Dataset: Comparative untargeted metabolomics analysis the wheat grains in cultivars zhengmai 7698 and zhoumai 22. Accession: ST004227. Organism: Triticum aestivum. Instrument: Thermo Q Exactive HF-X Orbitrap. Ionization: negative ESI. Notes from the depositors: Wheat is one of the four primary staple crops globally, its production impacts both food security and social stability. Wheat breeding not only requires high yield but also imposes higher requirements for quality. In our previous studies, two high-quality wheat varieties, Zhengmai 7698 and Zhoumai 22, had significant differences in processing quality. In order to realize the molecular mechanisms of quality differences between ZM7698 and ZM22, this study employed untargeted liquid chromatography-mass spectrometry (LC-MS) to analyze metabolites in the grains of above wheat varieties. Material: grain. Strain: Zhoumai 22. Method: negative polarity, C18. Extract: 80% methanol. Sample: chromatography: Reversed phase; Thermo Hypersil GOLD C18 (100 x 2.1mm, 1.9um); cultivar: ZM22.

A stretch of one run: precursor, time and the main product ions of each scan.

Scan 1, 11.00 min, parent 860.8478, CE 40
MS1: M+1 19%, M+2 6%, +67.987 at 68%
| m/z | rel. int. |
|---|---|
| 300.999 | 100 |
| 78.958 | 70 |
| 280.239 | 70 |
| 112.985 | 66 |
| 694.065 | 45 |

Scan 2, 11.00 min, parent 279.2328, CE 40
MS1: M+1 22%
| m/z | rel. int. |
|---|---|
| 279.233 | 100 |
| 259.003 | 1 |
| 238.995 | 1 |
| 190.995 | 1 |
| 218.990 | 1 |
| 261.225 | 1 |
| 242.869 | 1 |

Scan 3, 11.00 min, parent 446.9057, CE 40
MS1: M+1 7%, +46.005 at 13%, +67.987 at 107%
| m/z | rel. int. |
|---|---|
| 174.955 | 100 |
| 242.943 | 46 |
| 146.960 | 44 |
| 310.935 | 7 |
| 300.991 | 6 |
| 174.980 | 4 |
| 118.966 | 4 |
| 225.010 | 4 |

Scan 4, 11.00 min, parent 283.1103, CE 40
| m/z | rel. int. |
|---|---|
| 283.111 | 100 |
| 267.079 | 11 |
| 268.092 | 3 |
| 216.992 | 2 |
| 214.214 | 1 |
| 216.971 | 1 |
| 104.954 | 1 |

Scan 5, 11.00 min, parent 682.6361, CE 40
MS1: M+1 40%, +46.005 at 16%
| m/z | rel. int. |
|---|---|
| 214.045 | 100 |
| 682.636 | 82 |
| 214.019 | 72 |
| 300.983 | 48 |
| 337.348 | 25 |
| 437.067 | 13 |
| 57.038 | 13 |
| 293.350 | 13 |
| 495.669 | 12 |
| 221.095 | 11 |

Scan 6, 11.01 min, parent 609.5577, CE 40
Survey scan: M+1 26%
| m/z | rel. int. |
|---|---|
| 301.003 | 100 |
| 300.952 | 38 |
| 150.068 | 35 |
| 190.185 | 29 |

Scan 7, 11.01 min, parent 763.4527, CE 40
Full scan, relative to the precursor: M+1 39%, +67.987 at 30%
| m/z | rel. int. |
|---|---|
| 152.996 | 100 |
| 279.237 | 83 |
| 78.959 | 69 |
| 273.937 | 56 |
| 166.985 | 50 |
| 597.582 | 49 |
| 203.989 | 49 |
| 74.012 | 47 |
| 121.137 | 41 |

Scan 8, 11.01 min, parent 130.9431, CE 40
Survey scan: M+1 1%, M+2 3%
| m/z | rel. int. |
|---|---|
| 62.620 | 100 |
| 79.525 | 46 |

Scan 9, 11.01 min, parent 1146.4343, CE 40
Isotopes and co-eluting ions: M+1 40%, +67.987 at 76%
| m/z | rel. int. |
|---|---|
| 301.010 | 100 |
| 300.970 | 57 |
| 279.236 | 56 |
| 738.534 | 50 |
| 330.914 | 42 |
| 310.901 | 34 |

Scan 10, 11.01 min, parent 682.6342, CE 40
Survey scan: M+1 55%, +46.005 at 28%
| m/z | rel. int. |
|---|---|
| 682.641 | 100 |
| 300.983 | 78 |
| 337.353 | 23 |
| 350.168 | 18 |
| 526.778 | 17 |
| 297.131 | 15 |
| 613.068 | 14 |
| 76.019 | 14 |
| 404.843 | 14 |
| 255.236 | 13 |

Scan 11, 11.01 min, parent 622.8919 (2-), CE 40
| m/z | rel. int. |
|---|---|
| 301.003 | 100 |
| 711.526 | 27 |
| 163.847 | 18 |
| 130.573 | 18 |
| 125.367 | 17 |
| 103.259 | 17 |
| 86.003 | 17 |

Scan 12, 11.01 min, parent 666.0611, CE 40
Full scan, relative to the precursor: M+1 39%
| m/z | rel. int. |
|---|---|
| 300.973 | 100 |
| 666.069 | 65 |
| 301.016 | 54 |
| 184.042 | 23 |

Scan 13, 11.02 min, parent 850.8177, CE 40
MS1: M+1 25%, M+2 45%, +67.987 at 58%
| m/z | rel. int. |
|---|---|
| 301.008 | 100 |
| 221.668 | 67 |
| 300.947 | 66 |
| 221.690 | 59 |
| 316.223 | 36 |
| 122.559 | 33 |
| 88.443 | 31 |
| 63.873 | 29 |
| 60.546 | 25 |

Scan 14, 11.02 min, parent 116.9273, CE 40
| m/z | rel. int. |
|---|---|
| 116.929 | 100 |
| 99.925 | 33 |
| 55.913 | 11 |

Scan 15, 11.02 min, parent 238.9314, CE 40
| m/z | rel. int. |
|---|---|
| 223.028 | 100 |
| 102.956 | 47 |
| 215.127 | 6 |
| 74.990 | 6 |
| 91.021 | 6 |
| 112.986 | 3 |
| 149.010 | 3 |
| 215.100 | 3 |

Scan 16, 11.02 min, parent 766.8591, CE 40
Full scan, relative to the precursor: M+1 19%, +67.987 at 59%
| m/z | rel. int. |
|---|---|
| 300.998 | 100 |
| 279.237 | 33 |
| 710.542 | 28 |
| 548.676 | 10 |
| 64.939 | 9 |

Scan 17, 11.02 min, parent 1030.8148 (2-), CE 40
| m/z | rel. int. |
|---|---|
| 300.976 | 100 |
| 301.017 | 45 |
| 709.668 | 26 |
| 1515.939 | 23 |
| 486.161 | 20 |
| 155.359 | 19 |
| 265.520 | 19 |
| 193.451 | 19 |

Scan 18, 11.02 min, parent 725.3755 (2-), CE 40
| m/z | rel. int. |
|---|---|
| 112.984 | 100 |
| 316.947 | 63 |
| 248.960 | 34 |
| 384.933 | 26 |
| 180.971 | 18 |
| 221.671 | 14 |
| 300.964 | 14 |
| 301.016 | 11 |
| 221.693 | 10 |
| 837.858 | 8 |

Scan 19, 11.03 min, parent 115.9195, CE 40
| m/z | rel. int. |
|---|---|
| 115.920 | 100 |
| 99.925 | 21 |
| 62.540 | 17 |
| 60.694 | 6 |
| 51.972 | 6 |
| 53.800 | 6 |
| 75.819 | 6 |
| 51.090 | 6 |
| 54.831 | 6 |

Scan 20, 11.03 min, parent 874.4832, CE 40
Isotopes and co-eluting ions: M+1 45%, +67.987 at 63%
| m/z | rel. int. |
|---|---|
| 213.765 | 100 |
| 300.974 | 47 |
| 279.237 | 38 |
| 301.014 | 29 |
| 709.205 | 22 |
| 78.958 | 20 |
| 794.527 | 19 |
| 738.527 | 18 |
| 315.678 | 17 |
| 60.904 | 17 |

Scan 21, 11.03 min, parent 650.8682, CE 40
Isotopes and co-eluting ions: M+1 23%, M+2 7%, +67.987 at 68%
| m/z | rel. int. |
|---|---|
| 300.991 | 100 |
| 174.957 | 20 |
| 163.164 | 16 |
| 68.070 | 14 |
| 266.954 | 14 |

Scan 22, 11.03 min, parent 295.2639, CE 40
| m/z | rel. int. |
|---|---|
| 295.263 | 100 |
| 158.978 | 69 |
| 130.983 | 34 |
| 226.965 | 12 |
| 114.987 | 12 |
| 102.988 | 5 |
| 86.993 | 5 |
| 254.988 | 5 |
| 178.994 | 4 |
| 70.998 | 2 |

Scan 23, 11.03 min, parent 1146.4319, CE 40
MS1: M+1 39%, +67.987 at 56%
| m/z | rel. int. |
|---|---|
| 300.986 | 100 |
| 710.128 | 29 |
| 668.740 | 19 |
| 326.730 | 16 |

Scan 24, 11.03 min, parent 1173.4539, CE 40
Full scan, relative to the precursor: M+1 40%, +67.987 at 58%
| m/z | rel. int. |
|---|---|
| 214.221 | 100 |
| 301.010 | 19 |
| 214.246 | 11 |
| 257.157 | 10 |
| 627.045 | 8 |
| 93.093 | 7 |
| 492.813 | 7 |
| 90.097 | 7 |

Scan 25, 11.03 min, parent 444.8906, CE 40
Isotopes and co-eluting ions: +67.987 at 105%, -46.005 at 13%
| m/z | rel. int. |
|---|---|
| 104.953 | 100 |
| 214.215 | 73 |
| 240.929 | 58 |
| 214.253 | 26 |
| 112.985 | 24 |
| 300.979 | 19 |
| 214.175 | 18 |
| 172.942 | 18 |
| 102.956 | 16 |
| 377.700 | 14 |

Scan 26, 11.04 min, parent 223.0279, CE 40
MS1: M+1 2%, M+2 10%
| m/z | rel. int. |
|---|---|
| 223.028 | 100 |
| 74.990 | 8 |
| 149.009 | 8 |
| 206.996 | 4 |
| 93.000 | 2 |
| 202.995 | 1 |
| 112.986 | 1 |
| 182.989 | 1 |

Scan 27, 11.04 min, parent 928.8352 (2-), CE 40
| m/z | rel. int. |
|---|---|
| 214.257 | 100 |
| 214.230 | 100 |
| 860.531 | 33 |
| 301.011 | 30 |
| 300.971 | 24 |
| 939.188 | 18 |
| 314.448 | 17 |
| 220.992 | 16 |
| 181.448 | 14 |
| 225.524 | 14 |

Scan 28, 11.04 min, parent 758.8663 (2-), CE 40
| m/z | rel. int. |
|---|---|
| 300.983 | 100 |
| 255.233 | 44 |
| 711.440 | 34 |
| 152.994 | 29 |
| 671.466 | 22 |
| 979.622 | 13 |
| 279.235 | 13 |
| 708.690 | 12 |
| 159.151 | 10 |

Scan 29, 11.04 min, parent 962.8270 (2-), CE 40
| m/z | rel. int. |
|---|---|
| 300.983 | 100 |
| 710.812 | 34 |
| 279.233 | 27 |
| 255.234 | 24 |
| 256.238 | 17 |
| 1598.201 | 14 |
| 627.662 | 14 |
| 202.869 | 12 |
| 208.713 | 12 |
| 191.801 | 12 |

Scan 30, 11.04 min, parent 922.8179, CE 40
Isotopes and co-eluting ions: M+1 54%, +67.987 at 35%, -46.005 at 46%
| m/z | rel. int. |
|---|---|
| 301.001 | 100 |
| 65.085 | 21 |
| 100.094 | 21 |
| 199.133 | 20 |

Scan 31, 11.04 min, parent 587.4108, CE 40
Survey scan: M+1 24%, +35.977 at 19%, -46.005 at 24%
| m/z | rel. int. |
|---|---|
| 587.411 | 100 |
| 110.975 | 59 |
| 178.962 | 37 |
| 300.994 | 27 |
| 133.030 | 24 |
| 572.392 | 18 |
| 314.941 | 18 |
| 134.037 | 11 |
| 112.985 | 9 |
| 150.955 | 9 |

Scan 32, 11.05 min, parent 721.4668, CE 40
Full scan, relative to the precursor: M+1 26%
| m/z | rel. int. |
|---|---|
| 301.013 | 100 |
| 300.968 | 72 |
| 255.235 | 65 |
| 78.958 | 48 |
| 711.193 | 46 |
| 321.695 | 33 |
| 80.972 | 28 |

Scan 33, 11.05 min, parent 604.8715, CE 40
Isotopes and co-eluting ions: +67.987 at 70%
| m/z | rel. int. |
|---|---|
| 214.359 | 100 |
| 300.982 | 33 |
| 214.333 | 24 |
| 294.483 | 10 |
| 233.612 | 10 |
| 62.426 | 10 |
| 86.290 | 9 |
| 456.478 | 8 |
| 126.968 | 8 |
| 51.256 | 8 |

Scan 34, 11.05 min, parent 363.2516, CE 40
| m/z | rel. int. |
|---|---|
| 158.978 | 100 |
| 130.982 | 45 |
| 295.264 | 41 |
| 226.966 | 38 |
| 363.251 | 25 |
| 300.996 | 20 |
| 114.987 | 17 |
| 102.988 | 4 |
| 322.996 | 4 |
| 343.012 | 4 |

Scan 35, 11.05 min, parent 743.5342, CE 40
| m/z | rel. int. |
|---|---|
| 213.829 | 100 |
| 277.216 | 65 |
| 255.233 | 47 |
| 300.994 | 36 |
| 152.997 | 21 |
| 78.958 | 20 |
| 621.558 | 9 |
| 293.138 | 7 |
| 67.913 | 7 |

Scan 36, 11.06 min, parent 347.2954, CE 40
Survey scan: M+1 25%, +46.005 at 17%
| m/z | rel. int. |
|---|---|
| 347.296 | 100 |
| 305.286 | 7 |
| 301.005 | 3 |
| 81.033 | 2 |
| 279.233 | 2 |
| 303.311 | 1 |
| 300.962 | 1 |
| 122.037 | 1 |
| 326.986 | 1 |
| 306.987 | 1 |

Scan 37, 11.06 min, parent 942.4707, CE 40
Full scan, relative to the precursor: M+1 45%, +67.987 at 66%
| m/z | rel. int. |
|---|---|
| 300.988 | 100 |
| 738.517 | 30 |
| 279.237 | 23 |
| 710.820 | 21 |
| 339.269 | 10 |
| 553.301 | 10 |
| 195.863 | 9 |
| 152.002 | 9 |

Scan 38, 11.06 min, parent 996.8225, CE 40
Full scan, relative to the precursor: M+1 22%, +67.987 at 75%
| m/z | rel. int. |
|---|---|
| 300.973 | 100 |
| 301.015 | 61 |
| 710.509 | 50 |
| 452.310 | 30 |
| 143.976 | 26 |
| 413.952 | 25 |
| 147.138 | 25 |
| 364.729 | 25 |
| 847.339 | 24 |
| 117.072 | 23 |

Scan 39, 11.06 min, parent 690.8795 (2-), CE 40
| m/z | rel. int. |
|---|---|
| 301.012 | 100 |
| 300.968 | 68 |
| 710.428 | 43 |
| 1358.934 | 33 |
| 195.408 | 31 |
| 1075.173 | 31 |
| 361.300 | 28 |
| 97.115 | 27 |
| 775.415 | 25 |
| 140.574 | 24 |

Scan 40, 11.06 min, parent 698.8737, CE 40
| m/z | rel. int. |
|---|---|
| 300.991 | 100 |
| 374.292 | 72 |
| 75.008 | 29 |
| 118.051 | 25 |
| 267.238 | 12 |
| 130.051 | 12 |
| 625.374 | 12 |
| 210.147 | 11 |
| 275.054 | 9 |
| 253.030 | 9 |

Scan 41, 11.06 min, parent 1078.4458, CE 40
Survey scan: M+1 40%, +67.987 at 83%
| m/z | rel. int. |
|---|---|
| 300.980 | 100 |
| 710.152 | 35 |
| 738.508 | 24 |
| 150.820 | 17 |
| 279.234 | 16 |

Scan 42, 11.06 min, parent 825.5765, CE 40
| m/z | rel. int. |
|---|---|
| 301.009 | 100 |
| 300.951 | 57 |
| 543.457 | 40 |
| 790.741 | 39 |
| 471.735 | 36 |
| 121.134 | 34 |
| 539.559 | 32 |

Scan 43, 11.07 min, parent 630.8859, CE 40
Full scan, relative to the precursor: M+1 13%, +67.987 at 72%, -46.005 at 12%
| m/z | rel. int. |
|---|---|
| 301.004 | 100 |
| 112.986 | 39 |
| 532.760 | 33 |
| 76.025 | 31 |

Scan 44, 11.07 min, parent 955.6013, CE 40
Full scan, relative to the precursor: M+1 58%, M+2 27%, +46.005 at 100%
| m/z | rel. int. |
|---|---|
| 301.018 | 100 |
| 295.229 | 72 |
| 300.964 | 66 |
| 397.138 | 37 |
| 279.238 | 35 |
| 98.972 | 33 |
| 83.922 | 31 |
| 244.731 | 31 |

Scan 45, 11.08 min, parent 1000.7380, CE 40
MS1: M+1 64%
| m/z | rel. int. |
|---|---|
| 279.233 | 100 |
| 1000.737 | 73 |
| 78.958 | 14 |
| 300.995 | 4 |
| 279.197 | 3 |

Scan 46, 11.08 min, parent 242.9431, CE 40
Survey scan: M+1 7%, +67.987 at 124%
| m/z | rel. int. |
|---|---|
| 174.955 | 100 |
| 146.960 | 72 |
| 118.965 | 14 |
| 160.978 | 4 |

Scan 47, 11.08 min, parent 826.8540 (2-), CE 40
| m/z | rel. int. |
|---|---|
| 279.233 | 100 |
| 766.538 | 77 |
| 300.980 | 66 |
| 710.512 | 18 |
| 710.367 | 16 |
| 664.629 | 11 |
| 1489.476 | 10 |
| 646.624 | 8 |
| 611.275 | 8 |
| 182.019 | 7 |

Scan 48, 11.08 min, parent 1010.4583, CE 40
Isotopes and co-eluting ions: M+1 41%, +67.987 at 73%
| m/z | rel. int. |
|---|---|
| 216.861 | 100 |
| 216.887 | 35 |
| 738.518 | 33 |
| 300.988 | 29 |
| 279.236 | 22 |
| 280.895 | 14 |

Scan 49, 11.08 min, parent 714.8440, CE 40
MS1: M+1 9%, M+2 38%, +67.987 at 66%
| m/z | rel. int. |
|---|---|
| 300.970 | 100 |
| 301.014 | 87 |
| 255.236 | 66 |
| 711.763 | 59 |
| 152.996 | 29 |
| 59.013 | 23 |
| 421.879 | 20 |
| 370.389 | 20 |
| 462.701 | 19 |
| 247.971 | 19 |

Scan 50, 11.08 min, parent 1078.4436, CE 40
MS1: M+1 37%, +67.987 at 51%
| m/z | rel. int. |
|---|---|
| 215.873 | 100 |
| 301.000 | 29 |
| 370.917 | 12 |
| 154.051 | 10 |
| 88.022 | 9 |
| 193.036 | 9 |

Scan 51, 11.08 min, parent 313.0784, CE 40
| m/z | rel. int. |
|---|---|
| 91.021 | 100 |
| 74.990 | 22 |
| 300.973 | 21 |
| 273.000 | 6 |
| 292.983 | 6 |
| 93.001 | 5 |
| 252.992 | 5 |
| 305.078 | 5 |
| 79.071 | 4 |

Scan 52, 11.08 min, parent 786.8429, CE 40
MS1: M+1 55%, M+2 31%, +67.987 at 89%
| m/z | rel. int. |
|---|---|
| 301.011 | 100 |
| 449.707 | 42 |
| 300.968 | 40 |
| 232.129 | 38 |
| 115.853 | 36 |
| 59.888 | 34 |

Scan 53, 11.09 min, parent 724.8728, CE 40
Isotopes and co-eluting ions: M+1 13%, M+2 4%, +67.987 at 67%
| m/z | rel. int. |
|---|---|
| 300.988 | 100 |
| 112.986 | 98 |
| 316.952 | 53 |
| 248.963 | 43 |
| 499.146 | 27 |
| 298.947 | 25 |
| 187.181 | 24 |
| 161.007 | 23 |

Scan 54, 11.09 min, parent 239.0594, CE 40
| m/z | rel. int. |
|---|---|
| 223.028 | 100 |
| 102.956 | 27 |
| 91.021 | 7 |
| 74.990 | 6 |
| 223.005 | 5 |
| 239.063 | 3 |

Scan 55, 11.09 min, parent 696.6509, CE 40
| m/z | rel. int. |
|---|---|
| 696.659 | 100 |
| 78.958 | 85 |
| 279.233 | 73 |
| 280.236 | 67 |
| 152.995 | 64 |
| 416.230 | 37 |
| 300.975 | 33 |
| 351.369 | 32 |
| 415.233 | 22 |
| 301.017 | 16 |

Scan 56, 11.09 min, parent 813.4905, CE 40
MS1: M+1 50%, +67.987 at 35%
| m/z | rel. int. |
|---|---|
| 213.772 | 100 |
| 300.990 | 35 |
| 213.798 | 18 |
| 279.235 | 14 |
| 255.235 | 10 |
| 225.928 | 7 |
| 256.245 | 6 |

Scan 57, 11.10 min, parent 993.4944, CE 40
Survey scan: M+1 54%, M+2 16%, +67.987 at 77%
| m/z | rel. int. |
|---|---|
| 300.989 | 100 |
| 711.488 | 22 |
| 273.964 | 9 |
| 757.688 | 9 |
| 261.750 | 9 |
| 273.998 | 8 |

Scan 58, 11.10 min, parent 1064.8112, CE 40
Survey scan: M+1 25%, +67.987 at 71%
| m/z | rel. int. |
|---|---|
| 300.971 | 100 |
| 301.015 | 72 |
| 710.997 | 35 |
| 711.120 | 23 |
| 574.473 | 20 |
| 276.988 | 20 |
| 791.989 | 19 |

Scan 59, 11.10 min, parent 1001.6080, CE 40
| m/z | rel. int. |
|---|---|
| 279.233 | 100 |
| 280.237 | 33 |
| 300.985 | 24 |
| 78.958 | 16 |
| 364.783 | 5 |
| 434.997 | 5 |
| 152.996 | 5 |
| 249.755 | 4 |

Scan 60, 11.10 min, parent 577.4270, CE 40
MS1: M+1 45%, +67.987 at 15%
| m/z | rel. int. |
|---|---|
| 577.427 | 100 |
| 213.948 | 65 |
| 133.028 | 27 |
| 562.401 | 24 |
| 300.974 | 15 |
| 301.016 | 9 |
| 213.973 | 9 |
| 340.141 | 6 |
| 262.279 | 4 |

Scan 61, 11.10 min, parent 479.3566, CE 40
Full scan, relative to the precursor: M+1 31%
| m/z | rel. int. |
|---|---|
| 479.357 | 100 |
| 301.005 | 30 |
| 206.899 | 10 |
| 300.963 | 9 |
| 351.205 | 9 |
| 337.188 | 7 |
| 274.889 | 6 |
| 396.233 | 4 |
| 146.819 | 4 |
| 232.250 | 4 |

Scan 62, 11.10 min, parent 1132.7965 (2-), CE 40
| m/z | rel. int. |
|---|---|
| 301.002 | 100 |
| 300.961 | 36 |
| 710.081 | 28 |
| 1316.300 | 22 |
| 171.833 | 20 |
| 453.913 | 18 |
| 670.113 | 18 |
| 167.160 | 17 |

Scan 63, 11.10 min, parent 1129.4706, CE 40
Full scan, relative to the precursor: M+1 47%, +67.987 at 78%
| m/z | rel. int. |
|---|---|
| 300.995 | 100 |
| 300.937 | 29 |
| 584.253 | 23 |
| 279.237 | 23 |
| 277.119 | 22 |
| 928.284 | 21 |
| 711.836 | 20 |
| 301.054 | 20 |

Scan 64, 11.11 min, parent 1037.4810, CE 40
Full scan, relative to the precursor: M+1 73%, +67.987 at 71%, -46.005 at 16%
| m/z | rel. int. |
|---|---|
| 217.923 | 100 |
| 217.950 | 66 |
| 833.533 | 65 |
| 301.002 | 41 |
| 282.896 | 28 |
| 434.969 | 26 |
| 265.898 | 24 |
| 74.877 | 23 |
| 248.110 | 22 |

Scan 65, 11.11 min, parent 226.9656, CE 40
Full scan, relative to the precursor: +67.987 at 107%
| m/z | rel. int. |
|---|---|
| 158.978 | 100 |
| 130.982 | 77 |
| 114.987 | 18 |
| 102.987 | 14 |
| 216.205 | 13 |
| 142.993 | 7 |
| 216.232 | 7 |
| 86.993 | 7 |
| 206.989 | 6 |
| 162.999 | 5 |

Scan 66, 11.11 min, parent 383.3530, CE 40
| m/z | rel. int. |
|---|---|
| 383.354 | 100 |
| 110.975 | 60 |
| 337.348 | 36 |
| 178.965 | 29 |
| 300.977 | 16 |
| 178.948 | 6 |
| 302.989 | 5 |
| 102.014 | 3 |
| 283.005 | 3 |
| 146.047 | 3 |

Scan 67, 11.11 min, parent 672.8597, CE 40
| m/z | rel. int. |
|---|---|
| 301.007 | 100 |
| 255.233 | 86 |
| 152.995 | 85 |
| 78.958 | 84 |
| 256.237 | 72 |
| 300.963 | 39 |
| 392.234 | 36 |
| 391.229 | 36 |
| 279.235 | 29 |
| 280.241 | 27 |

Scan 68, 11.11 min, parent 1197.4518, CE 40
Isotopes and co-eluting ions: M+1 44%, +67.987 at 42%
| m/z | rel. int. |
|---|---|
| 213.987 | 100 |
| 214.013 | 38 |
| 300.975 | 27 |
| 301.016 | 18 |
| 583.499 | 10 |
| 873.730 | 10 |
| 567.186 | 10 |
| 502.710 | 9 |
| 92.022 | 9 |
| 397.005 | 9 |

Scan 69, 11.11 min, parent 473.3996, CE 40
| m/z | rel. int. |
|---|---|
| 213.883 | 100 |
| 205.158 | 30 |
| 300.987 | 28 |
| 457.259 | 12 |
| 359.765 | 7 |
| 159.182 | 6 |
| 88.010 | 6 |

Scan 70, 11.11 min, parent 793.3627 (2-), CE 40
| m/z | rel. int. |
|---|---|
| 112.985 | 100 |
| 300.978 | 85 |
| 384.933 | 52 |
| 248.960 | 47 |
| 316.947 | 44 |
| 683.327 | 19 |
| 348.716 | 18 |

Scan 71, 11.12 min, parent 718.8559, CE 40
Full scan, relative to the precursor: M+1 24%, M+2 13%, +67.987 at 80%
| m/z | rel. int. |
|---|---|
| 301.011 | 100 |
| 300.968 | 78 |
| 710.721 | 45 |
| 255.236 | 38 |
| 707.689 | 30 |
| 710.598 | 29 |
| 377.133 | 26 |
| 469.560 | 26 |
| 349.078 | 25 |
| 147.001 | 24 |

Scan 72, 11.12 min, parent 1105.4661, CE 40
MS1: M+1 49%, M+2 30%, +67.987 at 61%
| m/z | rel. int. |
|---|---|
| 215.129 | 100 |
| 215.156 | 55 |
| 300.981 | 45 |
| 151.174 | 14 |
| 688.636 | 14 |
| 91.073 | 13 |
| 654.431 | 13 |

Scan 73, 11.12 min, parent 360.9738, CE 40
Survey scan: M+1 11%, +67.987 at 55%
| m/z | rel. int. |
|---|---|
| 89.023 | 100 |
| 157.011 | 98 |
| 300.983 | 53 |
| 112.986 | 20 |
| 293.183 | 16 |
| 341.000 | 9 |
| 95.954 | 9 |
| 157.958 | 9 |
| 225.002 | 8 |
| 228.971 | 7 |

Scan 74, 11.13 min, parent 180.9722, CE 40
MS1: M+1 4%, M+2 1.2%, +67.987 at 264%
| m/z | rel. int. |
|---|---|
| 112.985 | 100 |
| 149.009 | 5 |

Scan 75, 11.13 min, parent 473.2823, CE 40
| m/z | rel. int. |
|---|---|
| 473.283 | 100 |
| 205.159 | 15 |
| 300.976 | 11 |
| 457.251 | 8 |
| 318.724 | 4 |
| 423.202 | 3 |
| 471.394 | 3 |
| 128.142 | 3 |
| 62.041 | 3 |

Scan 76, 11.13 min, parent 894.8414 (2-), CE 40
| m/z | rel. int. |
|---|---|
| 301.004 | 100 |
| 300.961 | 37 |
| 709.470 | 27 |
| 279.521 | 18 |
| 778.622 | 18 |
| 267.824 | 17 |
| 185.974 | 17 |
| 129.372 | 16 |
| 283.486 | 16 |

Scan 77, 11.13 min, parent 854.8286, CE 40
| m/z | rel. int. |
|---|---|
| 300.985 | 100 |
| 710.076 | 22 |
| 710.209 | 21 |
| 138.974 | 11 |
| 146.921 | 11 |
| 125.972 | 11 |
| 94.885 | 9 |

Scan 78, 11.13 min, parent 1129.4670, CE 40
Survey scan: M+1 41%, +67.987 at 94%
| m/z | rel. int. |
|---|---|
| 300.999 | 100 |
| 709.940 | 20 |
| 709.824 | 18 |
| 415.041 | 16 |
| 238.922 | 16 |
| 870.000 | 15 |
| 197.868 | 14 |

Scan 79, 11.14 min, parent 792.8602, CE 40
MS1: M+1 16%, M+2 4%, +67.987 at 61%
| m/z | rel. int. |
|---|---|
| 300.981 | 100 |
| 710.544 | 37 |
| 112.986 | 27 |
| 301.024 | 23 |
| 338.821 | 15 |

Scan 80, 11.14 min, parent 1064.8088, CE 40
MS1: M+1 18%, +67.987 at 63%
| m/z | rel. int. |
|---|---|
| 300.984 | 100 |
| 710.750 | 24 |
| 374.449 | 19 |
| 840.495 | 17 |
| 591.264 | 17 |
| 807.126 | 16 |

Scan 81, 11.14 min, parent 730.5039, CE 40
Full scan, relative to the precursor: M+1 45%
| m/z | rel. int. |
|---|---|
| 214.103 | 100 |
| 300.980 | 24 |
| 255.236 | 18 |
| 152.997 | 13 |
| 78.958 | 12 |
| 271.230 | 11 |
| 118.069 | 7 |
| 52.060 | 6 |

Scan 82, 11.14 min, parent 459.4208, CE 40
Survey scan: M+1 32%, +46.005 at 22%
| m/z | rel. int. |
|---|---|
| 459.421 | 100 |
| 301.007 | 18 |
| 300.964 | 9 |
| 152.996 | 9 |
| 255.236 | 6 |
| 78.958 | 5 |
| 417.412 | 5 |
| 323.227 | 4 |
| 434.240 | 4 |
| 51.046 | 4 |

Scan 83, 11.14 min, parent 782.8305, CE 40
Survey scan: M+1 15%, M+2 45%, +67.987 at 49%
| m/z | rel. int. |
|---|---|
| 300.997 | 100 |
| 711.650 | 24 |
| 102.956 | 11 |
| 475.507 | 11 |
| 151.147 | 10 |

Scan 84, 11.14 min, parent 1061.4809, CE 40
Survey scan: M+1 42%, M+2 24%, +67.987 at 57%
| m/z | rel. int. |
|---|---|
| 300.982 | 100 |
| 155.997 | 20 |
| 820.966 | 19 |
| 756.610 | 18 |
| 278.302 | 17 |
| 274.818 | 17 |

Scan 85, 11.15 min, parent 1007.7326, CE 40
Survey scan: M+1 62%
| m/z | rel. int. |
|---|---|
| 279.233 | 100 |
| 1007.734 | 93 |
| 301.008 | 82 |
| 300.965 | 40 |
| 711.736 | 36 |
| 255.236 | 25 |
| 932.139 | 16 |
| 261.710 | 15 |
| 341.158 | 14 |
| 809.924 | 13 |

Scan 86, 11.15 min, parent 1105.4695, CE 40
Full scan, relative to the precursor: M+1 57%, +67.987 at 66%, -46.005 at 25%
| m/z | rel. int. |
|---|---|
| 300.980 | 100 |
| 301.015 | 48 |
| 1019.927 | 45 |
| 398.973 | 43 |
| 833.524 | 42 |
| 1045.433 | 40 |
| 727.211 | 38 |
| 533.891 | 37 |
| 419.439 | 36 |
| 652.175 | 34 |

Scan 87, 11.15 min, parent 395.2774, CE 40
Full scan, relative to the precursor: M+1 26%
| m/z | rel. int. |
|---|---|
| 327.290 | 100 |
| 281.285 | 42 |
| 395.279 | 33 |
| 215.050 | 19 |
| 146.938 | 10 |
| 190.928 | 9 |
| 102.948 | 7 |

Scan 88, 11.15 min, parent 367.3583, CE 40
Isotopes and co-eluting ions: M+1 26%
| m/z | rel. int. |
|---|---|
| 367.360 | 100 |
| 300.998 | 16 |
| 283.266 | 5 |
| 87.029 | 3 |

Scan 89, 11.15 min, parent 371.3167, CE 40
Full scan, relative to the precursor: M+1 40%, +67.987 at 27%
| m/z | rel. int. |
|---|---|
| 371.317 | 100 |
| 112.985 | 30 |
| 72.992 | 24 |
| 223.031 | 18 |
| 300.974 | 14 |
| 166.925 | 10 |
| 149.010 | 8 |
| 220.967 | 7 |
| 89.042 | 6 |
| 180.900 | 5 |

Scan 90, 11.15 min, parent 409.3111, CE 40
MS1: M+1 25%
| m/z | rel. int. |
|---|---|
| 300.990 | 100 |
| 152.995 | 87 |
| 78.959 | 30 |
| 64.025 | 12 |
| 391.217 | 12 |
| 396.682 | 11 |
| 158.871 | 11 |
| 264.733 | 10 |
| 215.804 | 10 |

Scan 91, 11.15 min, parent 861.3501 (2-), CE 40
| m/z | rel. int. |
|---|---|
| 300.996 | 100 |
| 221.656 | 46 |
| 221.677 | 43 |
| 279.233 | 30 |
| 280.237 | 30 |
| 281.239 | 30 |
| 749.350 | 29 |
| 221.702 | 27 |
| 452.917 | 26 |
| 1626.552 | 26 |

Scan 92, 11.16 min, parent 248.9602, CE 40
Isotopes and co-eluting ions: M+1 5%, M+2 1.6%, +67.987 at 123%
| m/z | rel. int. |
|---|---|
| 112.984 | 100 |
| 180.972 | 4 |

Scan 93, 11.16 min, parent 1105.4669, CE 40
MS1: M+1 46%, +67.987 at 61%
| m/z | rel. int. |
|---|---|
| 300.981 | 100 |
| 833.519 | 30 |
| 654.294 | 18 |
| 549.104 | 18 |
| 186.792 | 18 |
| 241.258 | 17 |

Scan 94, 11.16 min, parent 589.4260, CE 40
| m/z | rel. int. |
|---|---|
| 112.984 | 100 |
| 248.960 | 49 |
| 316.948 | 27 |
| 180.972 | 17 |
| 589.427 | 7 |
| 384.936 | 4 |
| 300.977 | 4 |

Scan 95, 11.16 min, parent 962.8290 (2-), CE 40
| m/z | rel. int. |
|---|---|
| 300.970 | 100 |
| 301.013 | 84 |
| 711.419 | 50 |
| 279.233 | 41 |
| 320.435 | 20 |
| 504.302 | 20 |
| 206.400 | 18 |
| 513.125 | 17 |
| 400.693 | 17 |
| 361.573 | 17 |

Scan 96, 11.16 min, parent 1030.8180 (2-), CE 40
| m/z | rel. int. |
|---|---|
| 216.494 | 100 |
| 300.977 | 21 |
| 301.008 | 14 |
| 574.195 | 12 |
| 188.618 | 11 |
| 208.635 | 11 |
| 180.241 | 11 |
| 395.018 | 11 |

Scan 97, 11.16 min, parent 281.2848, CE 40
| m/z | rel. int. |
|---|---|
| 281.289 | 100 |
| 240.993 | 7 |
| 279.272 | 5 |
| 260.998 | 4 |
| 102.957 | 2 |
| 55.032 | 2 |
| 117.115 | 2 |
| 240.969 | 2 |

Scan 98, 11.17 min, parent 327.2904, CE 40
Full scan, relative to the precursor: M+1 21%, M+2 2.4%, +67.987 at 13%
| m/z | rel. int. |
|---|---|
| 327.290 | 100 |
| 281.285 | 48 |
| 279.270 | 3 |
| 214.898 | 3 |

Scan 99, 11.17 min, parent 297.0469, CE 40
| m/z | rel. int. |
|---|---|
| 297.047 | 100 |
| 149.009 | 48 |
| 160.975 | 31 |
| 264.984 | 25 |
| 132.982 | 19 |
| 92.928 | 14 |
| 276.995 | 10 |
| 256.987 | 10 |
| 228.991 | 9 |
| 281.020 | 8 |

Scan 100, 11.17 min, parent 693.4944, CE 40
| m/z | rel. int. |
|---|---|
| 78.958 | 100 |
| 152.995 | 96 |
| 279.232 | 83 |
| 277.217 | 71 |
| 300.978 | 70 |
| 415.230 | 32 |
| 413.218 | 32 |
| 301.021 | 18 |
| 96.969 | 15 |
| 431.229 | 11 |

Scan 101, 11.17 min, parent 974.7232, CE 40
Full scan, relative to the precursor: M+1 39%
| m/z | rel. int. |
|---|---|
| 300.973 | 100 |
| 301.016 | 53 |
| 713.017 | 50 |
| 279.235 | 35 |
| 264.243 | 14 |
| 95.095 | 13 |

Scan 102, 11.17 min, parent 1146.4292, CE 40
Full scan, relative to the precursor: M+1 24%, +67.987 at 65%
| m/z | rel. int. |
|---|---|
| 300.987 | 100 |
| 712.943 | 28 |
| 301.048 | 24 |
| 737.485 | 23 |
| 251.947 | 20 |
| 140.175 | 20 |

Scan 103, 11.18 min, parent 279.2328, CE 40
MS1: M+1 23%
| m/z | rel. int. |
|---|---|
| 279.233 | 100 |
| 259.004 | 1 |
| 238.996 | 1 |
| 190.995 | 1 |
| 148.108 | 1 |

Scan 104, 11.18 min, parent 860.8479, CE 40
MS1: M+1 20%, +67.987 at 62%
| m/z | rel. int. |
|---|---|
| 300.994 | 100 |
| 710.535 | 36 |
| 78.959 | 29 |
| 280.239 | 18 |
| 439.305 | 18 |
| 349.818 | 15 |

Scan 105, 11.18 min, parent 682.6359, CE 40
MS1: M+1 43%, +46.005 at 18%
| m/z | rel. int. |
|---|---|
| 682.636 | 100 |
| 337.348 | 33 |
| 383.353 | 17 |
| 300.992 | 11 |
| 255.234 | 11 |
| 253.219 | 6 |
| 267.235 | 5 |
| 365.345 | 4 |
| 438.397 | 4 |
| 426.397 | 3 |

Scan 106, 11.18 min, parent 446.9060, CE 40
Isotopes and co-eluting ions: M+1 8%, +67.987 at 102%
| m/z | rel. int. |
|---|---|
| 174.955 | 100 |
| 242.943 | 44 |
| 146.960 | 42 |
| 301.009 | 8 |
| 118.966 | 5 |
| 310.932 | 4 |
| 300.967 | 4 |

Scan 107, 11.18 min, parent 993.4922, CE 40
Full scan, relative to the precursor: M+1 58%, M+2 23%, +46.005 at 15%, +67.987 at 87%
| m/z | rel. int. |
|---|---|
| 300.994 | 100 |
| 857.531 | 37 |
| 401.403 | 29 |
| 280.850 | 24 |
| 98.084 | 22 |

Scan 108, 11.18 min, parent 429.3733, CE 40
| m/z | rel. int. |
|---|---|
| 429.374 | 100 |
| 213.986 | 37 |
| 157.011 | 24 |
| 89.023 | 20 |
| 301.001 | 12 |
| 214.012 | 12 |
| 112.985 | 6 |
| 156.998 | 5 |
| 159.153 | 3 |
| 387.365 | 3 |

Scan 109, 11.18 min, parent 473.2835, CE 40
| m/z | rel. int. |
|---|---|
| 213.983 | 100 |
| 205.162 | 64 |
| 300.994 | 31 |
| 214.019 | 28 |
| 132.980 | 28 |
| 445.418 | 25 |
| 213.942 | 23 |

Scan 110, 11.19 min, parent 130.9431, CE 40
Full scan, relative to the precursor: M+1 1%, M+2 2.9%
| m/z | rel. int. |
|---|---|
| 62.464 | 100 |
| 118.506 | 39 |
| 86.411 | 38 |
| 81.204 | 38 |
| 99.627 | 37 |

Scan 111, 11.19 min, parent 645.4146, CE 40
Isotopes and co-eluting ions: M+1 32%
| m/z | rel. int. |
|---|---|
| 213.945 | 100 |
| 577.425 | 44 |
| 300.984 | 25 |
| 133.029 | 12 |
| 562.403 | 9 |
| 453.844 | 8 |
| 502.703 | 7 |
| 498.705 | 6 |
| 150.001 | 6 |
| 257.018 | 6 |

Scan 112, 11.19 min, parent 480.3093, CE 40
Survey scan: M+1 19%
| m/z | rel. int. |
|---|---|
| 214.941 | 100 |
| 480.315 | 89 |
| 78.958 | 67 |
| 255.233 | 49 |
| 171.007 | 20 |
| 214.916 | 19 |
| 237.951 | 9 |
| 429.854 | 9 |
| 209.755 | 9 |
| 313.728 | 9 |

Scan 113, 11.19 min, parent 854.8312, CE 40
| m/z | rel. int. |
|---|---|
| 300.980 | 100 |
| 710.096 | 28 |
| 529.513 | 19 |
| 545.787 | 18 |
| 60.938 | 17 |
| 128.084 | 17 |
| 62.944 | 15 |

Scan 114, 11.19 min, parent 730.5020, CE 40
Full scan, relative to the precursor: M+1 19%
| m/z | rel. int. |
|---|---|
| 214.033 | 100 |
| 301.005 | 29 |
| 255.235 | 11 |
| 78.958 | 10 |
| 322.785 | 7 |
| 152.997 | 7 |

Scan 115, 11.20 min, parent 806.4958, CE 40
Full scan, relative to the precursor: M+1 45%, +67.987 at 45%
| m/z | rel. int. |
|---|---|
| 279.233 | 100 |
| 215.925 | 84 |
| 152.996 | 44 |
| 300.993 | 39 |
| 78.958 | 36 |
| 215.900 | 34 |
| 738.515 | 34 |

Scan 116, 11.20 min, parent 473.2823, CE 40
| m/z | rel. int. |
|---|---|
| 301.008 | 100 |
| 205.162 | 76 |
| 300.966 | 39 |
| 457.256 | 39 |
| 132.979 | 30 |
| 303.331 | 18 |

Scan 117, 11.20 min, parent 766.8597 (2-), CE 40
| m/z | rel. int. |
|---|---|
| 279.233 | 100 |
| 301.009 | 27 |
| 307.264 | 19 |
| 300.967 | 14 |
| 710.378 | 12 |
| 279.200 | 12 |
| 986.620 | 7 |
| 887.908 | 7 |
| 1152.689 | 7 |
| 521.915 | 6 |

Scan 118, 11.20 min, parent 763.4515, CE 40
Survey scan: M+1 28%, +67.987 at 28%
| m/z | rel. int. |
|---|---|
| 301.008 | 100 |
| 300.967 | 46 |
| 710.660 | 46 |
| 279.237 | 33 |
| 78.958 | 31 |
| 127.038 | 25 |
| 138.953 | 22 |
| 320.113 | 22 |
| 622.665 | 22 |
| 152.997 | 21 |
